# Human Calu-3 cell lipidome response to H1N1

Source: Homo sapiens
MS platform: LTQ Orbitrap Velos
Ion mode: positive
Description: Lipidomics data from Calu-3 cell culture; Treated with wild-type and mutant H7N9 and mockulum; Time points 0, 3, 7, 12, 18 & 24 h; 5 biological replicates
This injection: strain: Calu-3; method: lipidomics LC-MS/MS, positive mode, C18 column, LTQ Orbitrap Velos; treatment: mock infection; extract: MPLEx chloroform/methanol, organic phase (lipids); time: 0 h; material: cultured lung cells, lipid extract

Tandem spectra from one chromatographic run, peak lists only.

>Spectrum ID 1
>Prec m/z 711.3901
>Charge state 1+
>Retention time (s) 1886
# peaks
Mz 184.0740 i 999
Mz 519.3911 i 759
Mz 567.1918 i 410
Mz 463.5218 i 372
Mz 556.0164 i 349
Mz 176.9626 i 335
Mz 120.0287 i 326

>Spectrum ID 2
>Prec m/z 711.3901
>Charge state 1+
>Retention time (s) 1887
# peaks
Mz 653.3541 i 999
Mz 519.4668 i 339
Mz 693.9360 i 314
Mz 693.0267 i 204
Mz 626.7455 i 164
Mz 651.3203 i 146
Mz 668.2302 i 143
Mz 652.6035 i 123
Mz 679.7905 i 121
Mz 681.4390 i 121
Mz 613.7526 i 117
Mz 573.1315 i 112
Mz 591.8119 i 109
Mz 667.1371 i 90
Mz 625.7582 i 87
Mz 654.4036 i 85
Mz 330.2138 i 76
Mz 425.4185 i 71
Mz 675.4868 i 71
Mz 676.4739 i 69
Mz 673.5748 i 68
Mz 650.5153 i 67

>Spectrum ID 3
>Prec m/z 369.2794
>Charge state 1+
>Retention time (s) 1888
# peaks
Mz 327.0630 i 999
Mz 351.3068 i 580
Mz 85.0220 i 350
Mz 313.1758 i 209
Mz 352.3211 i 154
Mz 281.1334 i 146
Mz 285.2596 i 135
Mz 267.2767 i 130
Mz 273.3310 i 109
Mz 308.8683 i 108
Mz 257.3126 i 105
Mz 287.2696 i 95
Mz 203.2590 i 89
Mz 243.2726 i 82
Mz 207.0279 i 79
Mz 233.2474 i 77
Mz 179.1354 i 72
Mz 327.9682 i 69
Mz 354.2838 i 59
Mz 295.2378 i 56
Mz 147.1508 i 51
Mz 215.1726 i 50

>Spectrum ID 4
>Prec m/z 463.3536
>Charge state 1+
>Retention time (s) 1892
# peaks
Mz 407.1899 i 999
Mz 445.3029 i 988
Mz 446.1774 i 438
Mz 117.0739 i 262
Mz 403.0617 i 205
Mz 421.1679 i 187
Mz 327.2595 i 172
Mz 255.0495 i 161
Mz 213.0901 i 159
Mz 269.2443 i 138
Mz 329.3890 i 115
Mz 454.9646 i 115
Mz 377.7245 i 114
Mz 297.1343 i 95
Mz 301.1043 i 93
Mz 405.4956 i 91
Mz 373.0048 i 79
Mz 359.2504 i 79
Mz 434.1845 i 70
Mz 389.4773 i 66
Mz 427.4224 i 63
Mz 309.1554 i 62

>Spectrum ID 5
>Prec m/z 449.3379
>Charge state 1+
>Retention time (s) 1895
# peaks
Mz 431.3199 i 999
Mz 393.0704 i 563
Mz 432.2792 i 335
Mz 404.7409 i 210
Mz 389.1836 i 196
Mz 363.9985 i 129
Mz 243.0472 i 119
Mz 361.1401 i 106
Mz 403.3388 i 104
Mz 364.9537 i 101
Mz 408.2169 i 95
Mz 433.1871 i 77
Mz 407.2867 i 68
Mz 417.2329 i 67
Mz 229.1273 i 65
Mz 391.1692 i 63
Mz 351.3617 i 58
Mz 282.2502 i 54
Mz 394.2011 i 53
Mz 390.0447 i 46
Mz 109.0086 i 45
Mz 333.0301 i 43

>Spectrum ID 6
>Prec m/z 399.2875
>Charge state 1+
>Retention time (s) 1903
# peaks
Mz 399.2838 i 999
Mz 299.1460 i 660
Mz 255.1374 i 109
Mz 381.2983 i 85
Mz 199.0147 i 71
Mz 339.2051 i 27
Mz 353.2549 i 22
Mz 273.2130 i 18

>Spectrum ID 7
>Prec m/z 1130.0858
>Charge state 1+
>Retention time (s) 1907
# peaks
Mz 575.0435 i 999
Mz 1113.0071 i 702
Mz 1111.6002 i 400
Mz 1108.4855 i 397
Mz 1043.7853 i 382
Mz 1038.6184 i 373
Mz 1072.3217 i 320
Mz 1118.2977 i 299
Mz 1069.9734 i 273
Mz 1097.6404 i 268
Mz 1094.5839 i 267
Mz 808.8647 i 260
Mz 1087.9133 i 249
Mz 644.3623 i 247
Mz 800.4810 i 231
Mz 1044.3901 i 230
Mz 1099.2213 i 225
Mz 1100.6624 i 221
Mz 1070.9287 i 205
Mz 411.9769 i 204
Mz 772.6493 i 200
Mz 1115.5359 i 184

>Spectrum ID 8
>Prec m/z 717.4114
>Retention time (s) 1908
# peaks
Mz 717.4037 i 999
Mz 661.3423 i 841
Mz 660.2830 i 297
Mz 699.7087 i 86
Mz 605.3389 i 79
Mz 700.4828 i 71
Mz 573.4506 i 46
Mz 698.9720 i 32
Mz 604.3560 i 31
Mz 574.3564 i 30
Mz 183.9871 i 29
Mz 482.3669 i 28
Mz 644.4386 i 20

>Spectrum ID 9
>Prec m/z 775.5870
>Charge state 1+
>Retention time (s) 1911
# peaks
Mz 184.0803 i 999
Mz 590.6486 i 199
Mz 696.8590 i 176
Mz 757.6193 i 159
Mz 185.0039 i 154
Mz 715.6652 i 146
Mz 758.5361 i 139
Mz 329.0320 i 133
Mz 690.5447 i 108
Mz 714.4580 i 106
Mz 401.4248 i 90
Mz 687.9750 i 89
Mz 701.5511 i 80
Mz 622.1073 i 80
Mz 426.2949 i 79
Mz 217.0682 i 76
Mz 749.1298 i 71
Mz 566.4921 i 71
Mz 435.1502 i 66
Mz 451.5164 i 66
Mz 507.2036 i 65
Mz 755.7972 i 61

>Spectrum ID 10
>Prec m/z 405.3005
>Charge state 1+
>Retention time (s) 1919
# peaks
Mz 247.0743 i 999
Mz 289.1054 i 922
Mz 275.0640 i 741
Mz 261.0766 i 639
Mz 141.1512 i 502
Mz 148.9745 i 340
Mz 99.0880 i 317
Mz 127.0352 i 303
Mz 307.2163 i 278
Mz 387.2999 i 262
Mz 265.1092 i 181
Mz 279.2081 i 140
Mz 293.1814 i 104
Mz 233.0451 i 90
Mz 71.0997 i 84
Mz 303.1366 i 70
Mz 155.1375 i 49
Mz 345.1378 i 40
Mz 167.0871 i 37
Mz 388.3658 i 36
Mz 347.0630 i 35
Mz 363.0133 i 32

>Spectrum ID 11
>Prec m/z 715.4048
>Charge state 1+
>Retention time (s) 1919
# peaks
Mz 603.2787 i 999
Mz 659.3412 i 354
Mz 715.4033 i 217
Mz 547.2165 i 156

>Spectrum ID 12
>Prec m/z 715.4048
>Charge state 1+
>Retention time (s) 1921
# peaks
Mz 659.3743 i 999
Mz 603.3343 i 107
Mz 660.0358 i 27

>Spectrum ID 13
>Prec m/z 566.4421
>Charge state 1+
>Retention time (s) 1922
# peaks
Mz 369.3879 i 999
Mz 548.5945 i 656
Mz 549.4690 i 588
Mz 508.4051 i 223
Mz 506.2946 i 196
Mz 507.2641 i 161
Mz 531.3757 i 134
Mz 510.0161 i 120
Mz 530.3334 i 110
Mz 522.5014 i 98
Mz 481.1752 i 92
Mz 342.4007 i 83
Mz 505.3453 i 81
Mz 366.3049 i 78
Mz 557.9941 i 74
Mz 371.9994 i 65
Mz 402.3355 i 61
Mz 323.3093 i 60
Mz 482.2456 i 60
Mz 450.8462 i 60
Mz 540.2023 i 59
Mz 334.3850 i 58

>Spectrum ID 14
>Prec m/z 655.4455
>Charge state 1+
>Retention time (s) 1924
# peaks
Mz 599.2996 i 999
Mz 637.4630 i 430
Mz 638.3914 i 238
Mz 611.8658 i 219
Mz 448.1554 i 205
Mz 597.2130 i 153
Mz 619.4650 i 138
Mz 595.2850 i 130
Mz 573.2357 i 122
Mz 579.4600 i 110
Mz 543.3177 i 108
Mz 449.2294 i 104
Mz 547.4772 i 91
Mz 493.1597 i 81
Mz 419.4498 i 75
Mz 623.4594 i 72
Mz 598.2919 i 63
Mz 389.0669 i 62
Mz 483.4174 i 60
Mz 367.3636 i 60
Mz 494.3531 i 59
Mz 613.0469 i 57

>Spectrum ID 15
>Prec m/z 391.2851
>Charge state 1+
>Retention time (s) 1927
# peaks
Mz 279.0958 i 999
Mz 148.9822 i 804
Mz 113.0688 i 287
Mz 261.0412 i 251
Mz 166.9760 i 157
Mz 71.0741 i 57
Mz 373.2118 i 22

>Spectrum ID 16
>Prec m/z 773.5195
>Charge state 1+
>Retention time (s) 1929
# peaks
Mz 184.0542 i 999
Mz 756.5331 i 759
Mz 755.6809 i 643
Mz 185.0241 i 367
Mz 688.3348 i 261
Mz 219.0931 i 243
Mz 718.3772 i 213
Mz 764.0953 i 196
Mz 359.1816 i 161
Mz 566.8947 i 158
Mz 712.4380 i 147
Mz 716.5073 i 145
Mz 737.2428 i 140
Mz 643.5516 i 136
Mz 380.8891 i 128
Mz 533.3969 i 128
Mz 334.3644 i 119
Mz 667.2480 i 118
Mz 730.6525 i 117
Mz 578.4229 i 116
Mz 571.4860 i 111
Mz 608.4125 i 102

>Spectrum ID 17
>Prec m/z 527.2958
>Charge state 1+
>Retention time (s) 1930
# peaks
Mz 289.1017 i 999
Mz 395.2166 i 859
Mz 161.0628 i 853
Mz 123.0472 i 527
Mz 321.1280 i 394
Mz 259.0912 i 388
Mz 175.1146 i 383
Mz 175.0783 i 319
Mz 143.0522 i 251
Mz 145.0679 i 246
Mz 527.2945 i 195
Mz 105.0368 i 151
Mz 339.1537 i 142
Mz 109.0315 i 135
Mz 357.1639 i 95
Mz 207.0237 i 86
Mz 495.2688 i 80
Mz 159.0204 i 73
Mz 439.2071 i 70
Mz 307.1128 i 69
Mz 323.1775 i 68
Mz 133.0317 i 67

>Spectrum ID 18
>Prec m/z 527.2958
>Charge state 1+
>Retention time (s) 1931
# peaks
Mz 289.0349 i 999
Mz 321.1120 i 906
Mz 395.2258 i 447
Mz 495.2511 i 323
Mz 413.2961 i 130
Mz 357.1448 i 112
Mz 439.2932 i 92
Mz 509.2741 i 77
Mz 259.0753 i 69
Mz 510.4287 i 46
Mz 519.1085 i 46
Mz 143.0418 i 35
Mz 175.1186 i 35
Mz 467.2000 i 32
Mz 469.1499 i 25

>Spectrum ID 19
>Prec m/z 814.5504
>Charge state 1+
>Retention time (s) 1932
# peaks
Mz 796.6790 i 999
Mz 184.0720 i 918
Mz 797.4575 i 456
Mz 755.5034 i 449
Mz 716.7150 i 433
Mz 727.6769 i 354
Mz 778.6846 i 327
Mz 504.2567 i 306
Mz 785.2814 i 295
Mz 596.4683 i 289
Mz 673.5876 i 257
Mz 729.7681 i 239
Mz 810.6930 i 235
Mz 628.4930 i 234
Mz 642.4785 i 231
Mz 446.3689 i 224
Mz 707.4617 i 200
Mz 595.4135 i 197
Mz 780.2026 i 194
Mz 588.6997 i 193
Mz 607.6035 i 183
Mz 758.5322 i 183

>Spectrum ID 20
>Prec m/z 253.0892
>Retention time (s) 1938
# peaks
Mz 211.0465 i 999
Mz 235.1426 i 849
Mz 195.0941 i 817
Mz 193.0271 i 466
Mz 176.9832 i 172
Mz 175.0943 i 121
Mz 169.1963 i 102
Mz 151.0776 i 88
Mz 217.1899 i 71
Mz 167.1237 i 45
Mz 137.1299 i 45
Mz 209.0790 i 40
Mz 225.2090 i 34
Mz 196.1512 i 34
Mz 147.1786 i 33
Mz 141.1382 i 29
Mz 111.0796 i 27
Mz 171.1416 i 23
Mz 193.9692 i 21
Mz 211.8711 i 21
Mz 199.1441 i 21

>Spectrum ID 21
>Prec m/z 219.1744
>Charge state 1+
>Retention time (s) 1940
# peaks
Mz 201.1226 i 999
Mz 163.1377 i 344
Mz 158.9750 i 288
Mz 177.1397 i 256
Mz 149.1374 i 179
Mz 107.0799 i 103
Mz 173.0674 i 92
Mz 202.0138 i 89
Mz 95.0281 i 48
Mz 178.0396 i 35
Mz 155.0929 i 34
Mz 160.0379 i 32
Mz 101.1398 i 30

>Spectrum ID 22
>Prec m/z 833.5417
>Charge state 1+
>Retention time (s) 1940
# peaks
Mz 219.1742 i 999
Mz 184.0732 i 646
Mz 163.1126 i 113
Mz 205.1587 i 100
Mz 334.1756 i 87
Mz 552.3410 i 86
Mz 746.4803 i 62
Mz 770.5056 i 52
Mz 416.0726 i 42
Mz 236.7788 i 42
Mz 663.9937 i 40
Mz 275.3259 i 38
Mz 352.1161 i 36
Mz 676.6157 i 35
Mz 667.5998 i 34
Mz 603.2666 i 34
Mz 252.0527 i 32
Mz 588.2355 i 30

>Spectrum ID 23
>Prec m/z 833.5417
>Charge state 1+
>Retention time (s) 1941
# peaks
Mz 770.6118 i 999
Mz 552.4041 i 865
Mz 746.5587 i 327
Mz 648.5190 i 242
Mz 219.1577 i 201
Mz 592.1840 i 132
Mz 735.6860 i 120
Mz 774.4346 i 111
Mz 356.0560 i 98
Mz 773.4441 i 96
Mz 797.3558 i 84
Mz 184.1455 i 83
Mz 697.7290 i 77
Mz 708.2388 i 61
Mz 442.3647 i 61
Mz 777.3453 i 59
Mz 798.6326 i 59
Mz 681.4591 i 57
Mz 355.1277 i 56
Mz 524.4586 i 54
Mz 413.2888 i 53
Mz 334.1019 i 52

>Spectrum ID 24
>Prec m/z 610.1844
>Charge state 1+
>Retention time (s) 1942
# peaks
Mz 355.0698 i 999
Mz 285.0093 i 354
Mz 221.0841 i 350
Mz 149.0447 i 230
Mz 299.0618 i 211
Mz 239.0948 i 170
Mz 281.0508 i 147
Mz 400.9842 i 144
Mz 418.9944 i 83
Mz 415.0375 i 82
Mz 344.9775 i 58
Mz 167.0557 i 47
Mz 225.0428 i 35
Mz 266.9991 i 24
Mz 359.0296 i 23
Mz 392.2145 i 22
Mz 283.2621 i 21

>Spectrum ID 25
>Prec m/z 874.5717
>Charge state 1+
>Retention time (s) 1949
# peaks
Mz 689.7336 i 999
Mz 874.5614 i 955
Mz 787.5145 i 611
Mz 856.6073 i 453
Mz 865.3278 i 268
Mz 815.9661 i 248
Mz 590.2488 i 230
Mz 789.3302 i 191
Mz 793.9453 i 152
Mz 830.3317 i 152
Mz 842.8610 i 117
Mz 857.5699 i 104
Mz 691.8901 i 100
Mz 734.1707 i 80
Mz 671.4771 i 78
Mz 776.7283 i 77
Mz 682.4495 i 76
Mz 812.5958 i 74
Mz 414.1778 i 70
Mz 786.4677 i 69
Mz 542.2784 i 66
Mz 639.1438 i 64

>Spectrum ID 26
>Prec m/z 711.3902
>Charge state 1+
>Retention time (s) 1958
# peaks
Mz 653.4526 i 999
Mz 652.5421 i 732
Mz 693.9570 i 588
Mz 693.1763 i 567
Mz 651.3655 i 545
Mz 666.4452 i 420
Mz 648.4387 i 383
Mz 626.0064 i 366
Mz 675.3842 i 306
Mz 591.6272 i 296
Mz 539.6300 i 295
Mz 385.2178 i 246
Mz 613.3075 i 210
Mz 595.0945 i 198
Mz 570.6691 i 198
Mz 363.8423 i 181
Mz 576.3812 i 167
Mz 522.4252 i 166
Mz 609.3741 i 159
Mz 695.2664 i 154
Mz 602.8470 i 148
Mz 579.3508 i 143

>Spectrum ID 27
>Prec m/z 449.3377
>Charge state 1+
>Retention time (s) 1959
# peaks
Mz 393.1628 i 999
Mz 431.4051 i 779
Mz 389.1295 i 180
Mz 432.3787 i 149
Mz 255.1577 i 134
Mz 243.0327 i 133
Mz 407.3539 i 104
Mz 421.4330 i 100
Mz 395.0684 i 97
Mz 364.9406 i 95
Mz 391.2064 i 92
Mz 390.3888 i 92
Mz 403.3907 i 81
Mz 289.3305 i 78
Mz 413.3558 i 74
Mz 346.8798 i 71
Mz 440.1487 i 71
Mz 345.8111 i 64
Mz 417.4017 i 60
Mz 273.2321 i 59
Mz 433.2580 i 59
Mz 363.9967 i 56

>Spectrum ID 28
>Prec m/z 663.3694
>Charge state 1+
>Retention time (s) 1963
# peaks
Mz 605.4128 i 999
Mz 607.5256 i 351
Mz 606.5690 i 61
Mz 527.3513 i 35
Mz 645.4949 i 34
Mz 551.3954 i 28
Mz 565.3520 i 27
Mz 644.8931 i 20
Mz 627.1987 i 20

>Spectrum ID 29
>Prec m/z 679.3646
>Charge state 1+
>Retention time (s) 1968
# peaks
Mz 621.3716 i 999
Mz 662.4984 i 660
Mz 661.6031 i 402
Mz 660.8081 i 237
Mz 619.2535 i 166
Mz 543.4006 i 153
Mz 594.1390 i 134
Mz 184.0409 i 105
Mz 437.4709 i 73
Mz 652.7957 i 64
Mz 505.8237 i 57
Mz 522.1956 i 57
Mz 358.1653 i 51
Mz 557.0757 i 51
Mz 629.0122 i 48
Mz 628.0298 i 46
Mz 623.3418 i 43
Mz 583.5299 i 43
Mz 524.5084 i 41
Mz 589.5965 i 40
Mz 594.7756 i 40
Mz 364.2532 i 39

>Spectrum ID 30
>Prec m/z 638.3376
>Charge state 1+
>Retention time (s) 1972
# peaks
Mz 582.2457 i 999
Mz 526.1827 i 326
Mz 621.3101 i 285
Mz 581.2404 i 112
Mz 393.0853 i 110
Mz 525.1805 i 99
Mz 394.0883 i 90
Mz 337.0238 i 76
Mz 470.1135 i 40
Mz 482.2116 i 32
Mz 291.2681 i 26
Mz 145.9863 i 26
Mz 168.8442 i 24
Mz 350.1187 i 23

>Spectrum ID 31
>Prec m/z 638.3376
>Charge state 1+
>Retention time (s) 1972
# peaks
Mz 582.3064 i 999
Mz 621.3749 i 633
Mz 581.2891 i 135
Mz 578.1359 i 34
Mz 620.3055 i 32
Mz 526.2687 i 31
Mz 552.7687 i 27

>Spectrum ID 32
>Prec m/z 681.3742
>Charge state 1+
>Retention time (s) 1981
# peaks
Mz 621.3345 i 999
Mz 663.5007 i 93
Mz 622.3764 i 54
Mz 672.9011 i 44
Mz 662.4794 i 32
Mz 545.5202 i 32
Mz 638.1082 i 31
Mz 593.2201 i 30
Mz 559.5330 i 29
Mz 546.7712 i 27
Mz 377.1740 i 24
Mz 501.4971 i 24
Mz 639.2579 i 21

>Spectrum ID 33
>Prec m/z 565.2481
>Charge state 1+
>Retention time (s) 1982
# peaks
Mz 509.2050 i 999
Mz 335.1417 i 179
Mz 271.1243 i 101
Mz 453.1284 i 66
Mz 279.0583 i 61
Mz 241.2388 i 36
Mz 215.0652 i 32

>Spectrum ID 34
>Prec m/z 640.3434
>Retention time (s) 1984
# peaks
Mz 623.3997 i 999
Mz 584.3826 i 810
Mz 622.4383 i 395
Mz 583.2830 i 297
Mz 434.2079 i 175
Mz 387.1910 i 143
Mz 393.1720 i 122
Mz 565.2895 i 119
Mz 619.1609 i 106
Mz 295.1224 i 102
Mz 442.2932 i 88
Mz 555.9897 i 80
Mz 276.2018 i 75
Mz 384.3521 i 65
Mz 577.8120 i 57
Mz 440.2660 i 55
Mz 611.8773 i 52
Mz 555.1542 i 50
Mz 330.0195 i 48
Mz 572.0719 i 44
Mz 429.2871 i 43
Mz 285.1769 i 42

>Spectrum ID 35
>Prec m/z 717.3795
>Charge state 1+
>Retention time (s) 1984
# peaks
Mz 184.0730 i 999
Mz 219.1742 i 812
Mz 217.1582 i 226
Mz 163.1115 i 124
Mz 97.0761 i 89
Mz 185.0772 i 63
Mz 482.1910 i 63
Mz 177.0916 i 58
Mz 179.1060 i 52
Mz 161.0961 i 38
Mz 124.9999 i 33
Mz 263.1006 i 31
Mz 418.1410 i 25
Mz 341.0960 i 24
Mz 306.1040 i 24
Mz 411.1761 i 24
Mz 310.1589 i 22
Mz 212.7882 i 20

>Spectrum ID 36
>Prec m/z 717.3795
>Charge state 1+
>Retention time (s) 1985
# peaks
Mz 700.9333 i 999
Mz 512.9695 i 824
Mz 672.5498 i 627
Mz 699.2002 i 563
Mz 482.1898 i 477
Mz 203.0930 i 329
Mz 661.6143 i 315
Mz 657.2305 i 312
Mz 552.6138 i 300
Mz 674.5442 i 285
Mz 493.0942 i 276
Mz 682.1056 i 253
Mz 533.2711 i 249
Mz 163.1707 i 226
Mz 695.0529 i 215
Mz 685.2120 i 213
Mz 572.1644 i 201
Mz 439.3073 i 200
Mz 658.4326 i 179
Mz 179.0719 i 150
Mz 217.2547 i 148
Mz 459.3171 i 147

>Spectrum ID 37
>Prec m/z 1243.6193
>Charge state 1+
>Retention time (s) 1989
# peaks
Mz 622.3136 i 999
Mz 623.2875 i 643
Mz 621.3596 i 491
Mz 565.2562 i 61
Mz 434.3492 i 58
Mz 567.1824 i 49
Mz 279.0149 i 49
Mz 566.5638 i 36
Mz 623.9227 i 32
Mz 511.3103 i 26
Mz 509.2146 i 21

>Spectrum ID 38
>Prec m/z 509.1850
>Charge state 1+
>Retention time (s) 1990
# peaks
Mz 453.1088 i 999
Mz 509.1804 i 193
Mz 223.0148 i 112
Mz 279.0967 i 76
Mz 397.0462 i 48

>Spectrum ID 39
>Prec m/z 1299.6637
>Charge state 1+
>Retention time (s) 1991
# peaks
Mz 1281.5662 i 999
Mz 1090.9320 i 355
Mz 992.4680 i 339
Mz 678.1296 i 283
Mz 562.1169 i 214
Mz 947.6271 i 193
Mz 384.1778 i 176
Mz 1122.5511 i 166
Mz 472.1896 i 158
Mz 1241.9335 i 131
Mz 566.2348 i 128
Mz 1219.3354 i 114
Mz 877.8894 i 85
Mz 734.8663 i 80

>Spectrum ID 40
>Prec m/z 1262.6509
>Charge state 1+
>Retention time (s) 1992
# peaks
Mz 951.5679 i 999
Mz 952.4518 i 692
Mz 493.5299 i 120
Mz 918.8236 i 38

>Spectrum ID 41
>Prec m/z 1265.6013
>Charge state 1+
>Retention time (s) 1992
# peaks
Mz 644.4431 i 999
Mz 643.4726 i 681
Mz 645.3487 i 639

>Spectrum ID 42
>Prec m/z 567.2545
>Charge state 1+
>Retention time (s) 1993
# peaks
Mz 567.2536 i 999
Mz 511.1902 i 615
Mz 223.0514 i 310
Mz 455.1278 i 307
Mz 280.1172 i 246
Mz 224.0549 i 214
Mz 379.0958 i 190
Mz 378.0950 i 179
Mz 216.1462 i 165
Mz 272.2095 i 163
Mz 273.2117 i 162
Mz 215.1438 i 138
Mz 454.1247 i 128
Mz 510.1925 i 122
Mz 281.1192 i 116
Mz 271.2066 i 104
Mz 279.1129 i 100
Mz 377.0936 i 100
Mz 159.0800 i 95
Mz 160.0839 i 93
Mz 225.0568 i 92
Mz 399.0635 i 81

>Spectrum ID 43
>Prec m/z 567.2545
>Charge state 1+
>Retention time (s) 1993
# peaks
Mz 511.1896 i 999
Mz 510.1976 i 271
Mz 337.0861 i 120
Mz 336.2006 i 119
Mz 272.2327 i 77
Mz 455.1533 i 71
Mz 273.2197 i 62
Mz 335.2169 i 59
Mz 454.1890 i 58
Mz 271.1694 i 56
Mz 280.1246 i 38
Mz 242.2211 i 38
Mz 379.1776 i 25
Mz 279.0726 i 24
Mz 216.0617 i 22

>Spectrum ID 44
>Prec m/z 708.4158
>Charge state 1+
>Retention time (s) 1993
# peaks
Mz 184.0729 i 999
Mz 621.3075 i 189
Mz 453.0996 i 133
Mz 185.0765 i 78
Mz 598.7886 i 77
Mz 552.2269 i 69
Mz 575.2021 i 65
Mz 103.1354 i 57
Mz 140.8344 i 57
Mz 293.8743 i 54
Mz 590.1396 i 54
Mz 130.9319 i 51
Mz 205.1962 i 51
Mz 375.4643 i 49

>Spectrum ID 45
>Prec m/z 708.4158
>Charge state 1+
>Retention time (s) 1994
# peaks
Mz 625.5928 i 999
Mz 324.1995 i 998
Mz 184.0208 i 877
Mz 634.8799 i 554
Mz 442.2289 i 539
Mz 691.6127 i 392
Mz 467.1209 i 365
Mz 227.1100 i 340
Mz 621.4628 i 311

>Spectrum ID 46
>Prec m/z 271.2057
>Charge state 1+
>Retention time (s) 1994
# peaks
Mz 215.1988 i 999
Mz 159.1034 i 206
Mz 123.1225 i 49
Mz 119.0946 i 28

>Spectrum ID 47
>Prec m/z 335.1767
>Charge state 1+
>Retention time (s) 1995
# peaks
Mz 279.0926 i 999
Mz 271.1800 i 521
Mz 243.1434 i 416
Mz 222.9948 i 261
Mz 277.1224 i 100
Mz 281.0765 i 93
Mz 283.3252 i 81
Mz 213.1773 i 74
Mz 215.1827 i 71
Mz 305.2162 i 57
Mz 197.2144 i 48
Mz 231.2502 i 44
Mz 205.0244 i 41
Mz 159.0860 i 27
Mz 249.2206 i 25
Mz 280.0277 i 22

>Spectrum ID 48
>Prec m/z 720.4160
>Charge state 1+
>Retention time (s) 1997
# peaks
Mz 100.1122 i 999
Mz 184.0731 i 446
Mz 621.3103 i 53

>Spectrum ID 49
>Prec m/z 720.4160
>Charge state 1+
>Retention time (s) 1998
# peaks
Mz 720.4089 i 999
Mz 514.9661 i 200
Mz 684.2277 i 132
Mz 660.3236 i 104
Mz 621.1234 i 62
Mz 704.5479 i 59
Mz 627.1532 i 59
Mz 388.9592 i 52
Mz 214.0010 i 45
Mz 678.5566 i 43
Mz 344.2180 i 32
Mz 666.8816 i 29
Mz 654.0417 i 27

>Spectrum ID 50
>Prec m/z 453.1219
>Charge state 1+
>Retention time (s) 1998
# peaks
Mz 223.0518 i 999
Mz 453.1230 i 583
Mz 397.0602 i 469
Mz 241.0625 i 308
Mz 279.1147 i 112
Mz 159.0805 i 61
Mz 297.1251 i 59
Mz 175.0155 i 55
Mz 143.0857 i 34
Mz 205.0412 i 24
Mz 141.0700 i 21

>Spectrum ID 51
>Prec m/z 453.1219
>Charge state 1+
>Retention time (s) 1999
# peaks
Mz 397.0736 i 999
Mz 222.9897 i 237
Mz 279.0903 i 61
Mz 241.0488 i 24

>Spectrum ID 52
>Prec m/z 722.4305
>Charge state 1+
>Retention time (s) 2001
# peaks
Mz 598.3224 i 999
Mz 449.3043 i 984
Mz 184.1318 i 698
Mz 659.5122 i 525
Mz 537.5861 i 453
Mz 680.1881 i 439
Mz 705.2762 i 428
Mz 704.4595 i 390
Mz 471.0754 i 384
Mz 327.6668 i 367
Mz 517.0817 i 365
Mz 643.4167 i 315
Mz 666.3824 i 180

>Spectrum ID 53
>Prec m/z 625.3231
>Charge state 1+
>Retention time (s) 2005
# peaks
Mz 625.3222 i 999
Mz 436.1621 i 588
Mz 437.1646 i 405
Mz 435.1593 i 378
Mz 148.1200 i 206
Mz 147.1167 i 202
Mz 247.0017 i 174
Mz 380.0988 i 120
Mz 434.1577 i 97
Mz 149.1235 i 85
Mz 379.0970 i 83
Mz 323.0336 i 80
Mz 244.9972 i 79
Mz 246.0006 i 71
Mz 248.0041 i 67
Mz 324.0367 i 54
Mz 381.1013 i 43
Mz 322.0313 i 35
Mz 378.0942 i 34
Mz 224.0554 i 33
Mz 190.1669 i 30
Mz 297.1149 i 30

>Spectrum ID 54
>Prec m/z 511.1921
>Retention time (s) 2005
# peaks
Mz 511.1905 i 999
Mz 455.1283 i 388
Mz 223.0515 i 212
Mz 224.0549 i 194
Mz 225.0571 i 123
Mz 454.1253 i 102
Mz 280.1176 i 73
Mz 281.1201 i 68
Mz 279.1142 i 56
Mz 399.0645 i 47
Mz 398.0628 i 30
Mz 299.1307 i 25
Mz 242.0655 i 24
Mz 241.0624 i 23
Mz 298.1286 i 20
Mz 243.0674 i 15
Mz 297.1242 i 14

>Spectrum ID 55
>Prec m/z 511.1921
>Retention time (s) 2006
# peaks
Mz 455.1552 i 999
Mz 454.1980 i 257
Mz 223.0133 i 56
Mz 224.0326 i 56
Mz 281.1026 i 43
Mz 225.1174 i 42
Mz 399.1039 i 33
Mz 280.0951 i 33
Mz 279.1262 i 28
Mz 453.1716 i 22

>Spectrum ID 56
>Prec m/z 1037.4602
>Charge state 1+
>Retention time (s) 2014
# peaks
Mz 1020.9996 i 999
Mz 973.8540 i 656
Mz 952.5775 i 412
Mz 995.2457 i 334
Mz 940.3262 i 298
Mz 1019.5140 i 286
Mz 978.9990 i 266
Mz 685.2999 i 232
Mz 883.5182 i 197
Mz 991.9932 i 192
Mz 683.6351 i 165
Mz 417.2116 i 117
Mz 820.9803 i 103

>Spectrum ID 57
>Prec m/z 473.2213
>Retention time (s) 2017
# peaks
Mz 361.1929 i 999
Mz 417.2553 i 794
Mz 473.2213 i 320
Mz 417.1586 i 304
Mz 361.0932 i 49
Mz 305.1299 i 43
Mz 147.0206 i 36
Mz 165.0311 i 34
Mz 229.0025 i 22

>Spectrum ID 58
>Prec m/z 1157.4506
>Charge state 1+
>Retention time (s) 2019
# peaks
Mz 685.2311 i 999
Mz 1101.3850 i 275
Mz 684.2350 i 178
Mz 683.2310 i 86
Mz 481.0773 i 58
Mz 669.1925 i 25

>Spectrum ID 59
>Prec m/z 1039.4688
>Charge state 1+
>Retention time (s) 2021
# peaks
Mz 1021.7009 i 999
Mz 893.2021 i 537
Mz 954.5487 i 453
Mz 979.5723 i 399
Mz 793.5348 i 370
Mz 964.9374 i 353
Mz 1003.4700 i 341
Mz 747.1974 i 310
Mz 995.4064 i 308
Mz 953.4209 i 288
Mz 940.9874 i 272
Mz 963.1921 i 250
Mz 621.3771 i 249
Mz 623.2635 i 234
Mz 983.7571 i 224
Mz 897.8014 i 199
Mz 789.1339 i 196
Mz 419.1127 i 196
Mz 980.7070 i 195
Mz 774.8247 i 190
Mz 890.5757 i 185
Mz 450.1114 i 185

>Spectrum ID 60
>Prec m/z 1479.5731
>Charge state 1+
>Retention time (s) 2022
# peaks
Mz 877.3339 i 999
Mz 1427.4054 i 673
Mz 1004.2379 i 597
Mz 1424.6798 i 543
Mz 1406.7418 i 467
Mz 1229.9849 i 448
Mz 1461.9032 i 288
Mz 876.4958 i 225
Mz 879.8530 i 186
Mz 1158.7567 i 137
Mz 499.9726 i 133
Mz 898.4104 i 92

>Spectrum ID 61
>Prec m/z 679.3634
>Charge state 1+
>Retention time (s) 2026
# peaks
Mz 652.2917 i 999
Mz 662.5049 i 531
Mz 661.6657 i 484
Mz 660.6013 i 446
Mz 633.2847 i 299
Mz 653.3138 i 250
Mz 549.3659 i 228
Mz 594.4048 i 214
Mz 623.4854 i 200
Mz 419.3767 i 182
Mz 621.3734 i 176
Mz 184.0893 i 170
Mz 548.5872 i 165
Mz 421.3609 i 125
Mz 291.2706 i 109
Mz 620.3104 i 70
Mz 257.1367 i 45
Mz 302.2170 i 41

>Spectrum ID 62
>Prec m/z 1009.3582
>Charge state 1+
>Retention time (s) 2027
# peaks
Mz 953.3528 i 999
Mz 952.5188 i 339
Mz 897.3102 i 194
Mz 896.4241 i 57
Mz 953.9813 i 36
Mz 951.4790 i 27

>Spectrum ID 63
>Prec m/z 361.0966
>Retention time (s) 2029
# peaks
Mz 305.0903 i 999
Mz 306.2621 i 53
Mz 210.9854 i 44
Mz 331.1521 i 42
Mz 228.9939 i 33
Mz 223.0321 i 31
Mz 279.1808 i 31
Mz 343.1713 i 29
Mz 165.0469 i 22
Mz 193.1228 i 21
